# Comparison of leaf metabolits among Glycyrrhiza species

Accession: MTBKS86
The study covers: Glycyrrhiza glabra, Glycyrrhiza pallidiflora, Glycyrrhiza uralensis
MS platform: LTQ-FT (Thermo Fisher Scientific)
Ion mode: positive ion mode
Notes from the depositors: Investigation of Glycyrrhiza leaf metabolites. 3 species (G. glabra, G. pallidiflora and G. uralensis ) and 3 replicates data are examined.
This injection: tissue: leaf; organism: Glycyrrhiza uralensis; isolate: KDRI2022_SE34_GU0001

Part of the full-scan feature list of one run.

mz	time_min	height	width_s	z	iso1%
810.420	1.67	1.8e4	12	2	96
810.398	5.03	6.5e4	14	2	82
308.001	5.12	3.7e4	16	-	-
309.998	5.12	2.4e4	10	-	-
610.285	5.19	6.4e4	24	-	-
308.001	5.19	3.2e4	29	-	-
378.035	5.22	5.6e4	9	1	20
235.181	5.22	5.6e4	11	1	18
666.246	5.22	1.8e4	9	-	-
271.188	5.25	2.0e4	9	1	18
235.177	5.25	1.8e4	11	1	14
249.206	5.25	1.6e4	7	-	-
810.417	5.28	4.7e4	16	2	93
1123.681	5.28	3.2e4	13	1	72
609.256	5.28	1.9e4	25	-	-
376.038	5.31	5.9e4	18	1	20
380.033	5.31	2.7e4	23	1	16
271.188	5.31	2.4e4	11	1	15
309.998	5.31	2.0e4	20	-	-
249.206	5.34	2.0e4	10	-	-
235.181	5.37	5.5e4	17	1	15
235.177	5.37	1.7e4	23	1	15
1139.655	5.40	5.1e4	21	1	75
378.037	5.42	5.3e4	7	-	-
348.766	5.45	5.2e4	7	-	-
432.727	5.48	6.9e4	7	-	-
296.804	5.48	6.0e4	10	-	-
554.645	5.48	5.5e4	7	-	-
470.683	5.48	4.2e4	7	-	-
212.842	5.48	3.1e4	7	-	-
298.802	5.48	2.4e4	9	-	-
258.848	5.48	2.0e4	7	-	-
287.162	5.51	7.3e4	18	-	-
464.727	5.51	7.2e4	8	-	-
380.765	5.51	5.9e4	9	-	-
638.607	5.51	3.9e4	7	-	-
466.725	5.51	2.6e4	8	-	-
382.764	5.51	2.4e4	9	-	-
806.530	5.51	2.3e4	9	-	-
287.156	5.51	2.1e4	13	-	-
724.566	5.51	2.0e4	5	-	-
722.568	5.51	2.0e4	7	-	-
548.688	5.54	7.7e4	8	-	-
632.650	5.54	5.5e4	7	-	-
292.845	5.54	4.9e4	7	-	-
716.612	5.54	4.6e4	8	-	-
550.687	5.54	3.4e4	7	-	-
718.610	5.54	3.3e4	7	-	-
634.648	5.54	3.0e4	7	-	-
800.574	5.54	2.7e4	5	-	-
273.137	5.54	1.7e4	11	-	-
410.986	5.57	3.1e4	6	-	-
647.237	5.57	2.1e4	12	-	-
578.909	5.59	3.8e4	6	-	-
206.886	5.61	9.4e4	6	-	-
206.883	5.61	3.2e4	6	-	-
208.884	5.61	3.1e4	10	-	-
610.720	5.61	2.9e4	12	-	-
526.758	5.61	2.1e4	13	-	-
1130.465	5.61	2.0e4	9	-	-
626.708	5.61	1.7e4	10	-	-
796.571	5.61	1.7e4	12	-	-
837.598	5.61	1.7e4	7	-	-
290.850	5.64	4.7e4	13	1	25
374.799	5.64	4.2e4	13	-	-
964.539	5.64	4.2e4	10	-	-
1048.501	5.64	3.6e4	9	-	-
1046.503	5.64	3.4e4	12	-	-
962.541	5.64	3.2e4	10	-	-
753.636	5.64	2.9e4	9	-	-
1132.462	5.64	2.7e4	9	-	-
710.621	5.64	2.6e4	12	-	-
794.574	5.64	2.5e4	10	-	-
626.667	5.64	2.4e4	10	-	-
546.728	5.64	2.3e4	12	-	-
714.651	5.64	2.1e4	10	-	-
752.636	5.64	2.0e4	9	-	-
878.528	5.64	1.9e4	9	-	-
794.602	5.64	1.8e4	13	-	-
882.576	5.64	1.8e4	9	-	-
460.754	5.64	1.7e4	12	-	-
539.623	5.64	1.5e4	17	-	-
539.581	5.64	1.5e4	18	-	-
612.718	5.64	1.5e4	12	-	-
878.579	5.66	6.7e4	12	1	20
796.615	5.66	6.1e4	12	-	-
668.674	5.66	2.8e4	10	-	-
208.884	5.66	2.5e4	9	-	-
442.796	5.66	2.5e4	13	-	-
585.712	5.66	2.4e4	9	-	-
358.835	5.66	1.9e4	18	-	-
862.605	5.66	1.8e4	10	-	-
713.638	5.66	1.8e4	9	-	-
778.644	5.66	1.7e4	10	-	-
878.558	5.66	1.6e4	10	-	-
376.797	5.66	1.6e4	9	-	-
794.617	5.69	8.3e4	12	-	-
290.841	5.69	7.8e4	12	-	-
376.807	5.69	7.1e4	10	-	-
594.703	5.69	6.1e4	6	-	-
